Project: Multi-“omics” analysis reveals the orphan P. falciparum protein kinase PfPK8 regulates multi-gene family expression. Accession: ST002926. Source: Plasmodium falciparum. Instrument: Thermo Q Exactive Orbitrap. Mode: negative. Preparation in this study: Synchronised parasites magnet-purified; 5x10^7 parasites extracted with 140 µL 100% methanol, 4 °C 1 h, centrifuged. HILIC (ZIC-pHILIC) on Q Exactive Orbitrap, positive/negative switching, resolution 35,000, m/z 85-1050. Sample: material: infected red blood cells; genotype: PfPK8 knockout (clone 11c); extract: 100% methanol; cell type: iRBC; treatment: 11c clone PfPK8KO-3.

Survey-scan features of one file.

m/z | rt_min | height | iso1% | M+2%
760.751 | 26.10 | 2.5e5 | - | -
895.367 | 26.10 | 1.4e5 | - | -
273.925 | 26.10 | 6.8e4 | - | -
866.717 | 26.11 | 1.7e5 | - | -
164.964 | 26.11 | 1.6e5 | - | -
163.963 | 26.13 | 2.0e5 | - | -
162.942 | 26.13 | 7.2e4 | - | -
294.868 | 26.15 | 3.5e5 | - | -
400.813 | 26.15 | 3.5e5 | - | -
162.946 | 26.15 | 2.4e5 | - | -
146.980 | 26.15 | 1.8e5 | - | -
683.774 | 26.15 | 1.7e5 | - | -
144.990 | 26.15 | 1.4e5 | - | -
145.979 | 26.16 | 4.1e5 | - | -
303.908 | 26.16 | 4.1e5 | - | -
123.971 | 26.16 | 4.0e5 | - | -
950.686 | 26.16 | 2.7e5 | - | -
102.990 | 26.16 | 2.7e5 | - | -
188.967 | 26.16 | 2.4e5 | - | -
115.001 | 26.16 | 2.2e5 | - | -
468.855 | 26.16 | 2.1e5 | - | -
707.769 | 26.16 | 1.8e5 | - | -
663.805 | 26.16 | 1.5e5 | - | -
666.781 | 26.16 | 1.5e5 | - | -
979.342 | 26.16 | 8.2e4 | - | -
462.869 | 26.18 | 4.4e5 | - | -
207.953 | 26.18 | 4.0e5 | - | -
844.725 | 26.18 | 3.5e5 | - | -
296.906 | 26.18 | 3.2e5 | - | -
91.638 | 26.18 | 1.9e5 | - | -
813.736 | 26.18 | 1.8e5 | - | -
826.730 | 26.18 | 1.7e5 | - | -
314.918 | 26.18 | 1.7e5 | - | -
610.824 | 26.18 | 7.9e4 | - | -
188.962 | 26.20 | 4.0e5 | - | -
601.805 | 26.20 | 3.9e5 | - | -
568.833 | 26.20 | 2.5e5 | - | -
294.946 | 26.20 | 2.4e5 | - | -
789.404 | 26.20 | 2.4e5 | - | -
537.832 | 26.20 | 2.3e5 | - | -
580.314 | 26.20 | 2.2e5 | 83 | -
633.296 | 26.20 | 2.1e5 | - | -
315.402 | 26.20 | 1.9e5 | - | -
648.118 | 26.20 | 1.6e5 | - | -
716.788 | 26.20 | 1.1e5 | - | -
824.804 | 26.20 | 9.0e4 | - | -
103.412 | 26.20 | 8.2e4 | - | -
334.939 | 26.21 | 4.4e5 | - | -
400.924 | 26.21 | 4.3e5 | - | -
166.972 | 26.21 | 4.2e5 | - | -
654.788 | 26.21 | 3.9e5 | - | -
877.708 | 26.21 | 3.8e5 | - | -
983.672 | 26.21 | 3.1e5 | - | -
124.972 | 26.21 | 2.8e5 | - | -
206.970 | 26.21 | 2.8e5 | - | -
128.981 | 26.21 | 2.7e5 | - | -
780.757 | 26.21 | 2.5e5 | - | -
767.413 | 26.21 | 2.3e5 | - | -
166.939 | 26.21 | 2.3e5 | - | -
208.954 | 26.21 | 2.2e5 | - | -
739.261 | 26.21 | 2.1e5 | - | -
758.772 | 26.21 | 2.0e5 | - | -
686.278 | 26.21 | 1.9e5 | - | -
749.761 | 26.21 | 1.9e5 | - | -
666.279 | 26.21 | 1.4e5 | - | -
886.724 | 26.21 | 1.0e5 | - | -
258.942 | 26.21 | 9.9e4 | - | -
772.245 | 26.21 | 9.8e4 | - | -
898.210 | 26.21 | 9.2e4 | - | -
655.289 | 26.21 | 8.8e4 | - | -
180.926 | 26.21 | 6.8e4 | - | -
897.706 | 26.23 | 4.3e5 | - | -
643.797 | 26.23 | 3.2e5 | - | -
970.686 | 26.23 | 2.4e5 | - | -
560.316 | 26.23 | 2.3e5 | 106 | -
719.264 | 26.23 | 2.1e5 | 108 | -
186.972 | 26.23 | 2.0e5 | - | -
473.859 | 26.23 | 2.0e5 | - | -
420.865 | 26.23 | 1.9e5 | - | -
202.952 | 26.23 | 8.0e4 | - | -
91.636 | 26.23 | 7.4e4 | - | -
250.940 | 26.24 | 3.8e5 | - | -
802.739 | 26.24 | 3.5e5 | - | -
683.440 | 26.24 | 3.4e5 | - | -
674.795 | 26.24 | 2.8e5 | - | -
495.840 | 26.24 | 2.7e5 | - | -
431.868 | 26.24 | 2.7e5 | - | -
652.791 | 26.24 | 2.7e5 | - | -
152.978 | 26.24 | 2.6e5 | - | -
145.984 | 26.24 | 2.0e5 | - | -
769.770 | 26.24 | 1.9e5 | - | -
124.983 | 26.24 | 1.4e5 | - | -
442.864 | 26.26 | 2.6e5 | - | -
1098.654 | 26.26 | 2.5e5 | - | -
621.814 | 26.26 | 2.2e5 | - | -
739.760 | 26.26 | 1.7e5 | - | -
136.983 | 26.26 | 7.7e4 | - | -
242.947 | 26.26 | 6.6e4 | - | -
696.776 | 26.28 | 3.9e5 | - | -
754.081 | 26.28 | 3.4e5 | - | -
